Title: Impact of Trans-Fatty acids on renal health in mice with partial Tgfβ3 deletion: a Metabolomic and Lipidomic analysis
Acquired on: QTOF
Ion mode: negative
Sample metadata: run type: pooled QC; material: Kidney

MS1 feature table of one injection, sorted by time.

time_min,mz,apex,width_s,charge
26.37,243.890,1.0e3,122,-
26.39,336.877,1.9e3,8,-
26.41,200.987,1.0e3,41,-
26.42,398.883,1.2e3,49,-
26.42,340.203,1.1e3,12,-
26.42,174.997,1.1e3,65,-
26.44,188.947,2.1e3,70,-
26.44,116.986,1.5e3,125,-
26.44,321.894,1.2e3,47,-
26.46,336.859,2.7e3,8,-
26.46,342.851,1.1e3,33,-
26.46,297.828,9.7e2,9,-
26.47,647.792,1.0e3,58,-
26.49,118.897,1.0e3,11,-
26.51,233.945,1.1e3,9,-
26.52,150.962,1.5e3,264,-
26.52,267.934,1.1e3,148,-
26.54,190.887,9.8e2,13,-
26.56,336.863,3.2e3,73,-
26.57,466.825,1.2e3,32,-
26.57,266.151,1.2e3,86,-
26.59,439.889,1.1e3,37,-
26.61,373.953,3.1e3,17,1
26.61,291.884,1.2e3,206,-
26.62,459.002,1.1e3,17,-
26.62,447.974,1.0e3,6,-
26.64,416.847,1.2e3,92,-
26.64,148.948,1.1e3,24,-
26.64,404.857,1.1e3,58,-
26.66,328.956,1.6e3,20,-
26.66,233.945,1.2e3,6,-
26.66,256.935,1.2e3,11,-
26.66,232.892,1.1e3,22,-
26.66,162.933,1.1e3,37,-
26.66,236.945,1.0e3,7,-
26.67,174.908,1.7e3,301,-
26.67,392.884,1.1e3,74,-
26.67,556.814,1.0e3,99,-
26.67,666.836,9.8e2,137,-
26.69,262.912,1.2e3,36,-
